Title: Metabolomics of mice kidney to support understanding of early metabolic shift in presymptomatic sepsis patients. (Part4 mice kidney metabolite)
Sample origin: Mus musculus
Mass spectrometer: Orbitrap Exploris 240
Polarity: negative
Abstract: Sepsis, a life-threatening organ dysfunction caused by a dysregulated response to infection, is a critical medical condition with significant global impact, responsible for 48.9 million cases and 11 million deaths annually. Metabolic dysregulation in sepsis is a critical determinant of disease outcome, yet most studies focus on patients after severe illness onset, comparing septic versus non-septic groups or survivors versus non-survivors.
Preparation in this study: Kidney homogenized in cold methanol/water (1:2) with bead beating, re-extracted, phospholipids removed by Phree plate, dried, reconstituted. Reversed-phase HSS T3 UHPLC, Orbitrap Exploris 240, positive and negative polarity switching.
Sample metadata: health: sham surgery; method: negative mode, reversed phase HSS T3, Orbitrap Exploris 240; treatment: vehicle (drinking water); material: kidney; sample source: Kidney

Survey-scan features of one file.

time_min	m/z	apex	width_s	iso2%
6.99	344.219	3.7e5	5	-
6.99	867.458	1.7e5	3	-
6.99	584.237	1.3e5	3	-
6.99	435.225	1.2e5	4	-
6.99	545.356	9.4e4	3	-
6.99	774.923	8.8e4	3	-
6.99	549.218	7.4e4	3	-
7.00	676.317	3.9e5	3	-
7.00	752.335	2.9e5	3	-
7.00	586.383	2.9e5	3	-
7.00	334.177	2.8e5	3	-
7.00	446.208	2.4e5	3	-
7.00	127.076	2.1e5	3	-
7.00	482.184	1.9e5	3	-
7.00	588.344	1.9e5	3	-
7.00	560.201	1.8e5	3	-
7.00	399.261	1.4e5	5	-
7.00	509.204	1.3e5	3	-
7.00	318.192	1.2e5	3	-
7.00	303.135	1.0e5	3	-
7.00	498.330	9.9e4	3	-
7.00	934.030	5.9e4	3	-
7.01	405.235	4.2e5	3	9
7.01	515.345	3.5e5	3	-
7.01	889.466	2.9e5	3	-
7.01	583.310	2.5e5	3	-
7.01	558.219	1.6e5	3	-
7.01	410.227	1.5e5	3	-
7.01	199.043	1.4e5	3	-
7.01	442.165	1.3e5	3	-
7.01	490.231	1.3e5	3	-
7.01	103.040	1.2e5	3	-
7.01	625.394	1.2e5	3	-
7.01	587.341	1.1e5	3	-
7.01	726.406	1.0e5	3	-
7.01	401.222	1.0e5	3	-
7.01	507.221	1.0e5	3	-
7.01	478.215	9.8e4	3	-
7.01	74.025	7.5e4	4	-
7.01	196.025	7.2e4	3	-
7.02	657.821	4.1e5	3	-
7.02	732.434	3.1e5	3	-
7.02	770.368	2.8e5	3	-
7.02	244.985	2.0e5	4	-
7.02	429.272	1.9e5	3	-
7.02	350.151	1.9e5	3	-
7.02	448.170	1.4e5	3	-
7.02	415.256	1.1e5	3	-
7.02	529.250	1.1e5	3	-
7.02	562.291	1.1e5	3	-
7.02	180.989	1.0e5	4	-
7.02	457.267	9.1e4	3	-
7.02	543.316	8.8e4	3	-
7.02	189.077	7.8e4	3	-
7.03	204.067	5.3e5	3	-
7.03	443.288	4.8e5	3	-
7.03	452.182	4.6e5	3	-
7.03	435.192	3.3e5	3	-
7.03	559.289	1.1e5	2	-
7.03	486.294	9.9e4	3	-
7.03	688.299	9.1e4	3	-
7.03	143.071	8.7e4	3	-
7.03	557.281	8.5e4	3	-
7.03	595.346	8.5e4	3	-
7.03	160.077	8.4e4	2	-
7.03	458.212	6.2e4	7	-
7.03	137.024	6.0e4	5	-
7.04	660.808	3.3e5	3	-
7.04	676.332	3.2e5	2	-
7.04	408.214	3.0e5	3	-
7.04	666.302	2.8e5	3	-
7.04	362.208	2.4e5	3	-
7.04	303.102	2.2e5	3	-
7.04	398.185	1.6e5	3	-
7.04	488.205	1.4e5	3	-
7.04	261.134	1.3e5	3	-
7.04	534.293	1.2e5	3	-
7.04	630.326	1.2e5	3	-
7.04	693.322	1.1e5	2	-
7.04	476.201	1.0e5	3	-
7.04	410.188	9.3e4	3	-
7.04	439.293	9.1e4	3	-
7.04	663.384	7.3e4	3	-
7.04	241.054	7.0e4	3	-
7.05	157.087	1.1e5	3	-
7.05	225.008	8.6e4	3	-
7.05	585.326	7.1e4	3	-
7.05	556.335	6.0e4	3	-
7.06	812.376	4.5e5	3	40
7.06	217.108	3.1e5	4	-
7.06	839.395	2.4e5	3	-
7.06	890.390	2.3e5	3	-
7.06	835.380	1.2e5	3	-
7.06	818.406	1.2e5	3	-
7.06	686.842	1.1e5	3	-
7.06	808.377	1.0e5	2	-
7.06	776.398	1.0e5	3	-
7.06	701.361	9.1e4	3	-
7.06	390.225	8.6e4	5	-
7.06	834.459	7.1e4	3	-
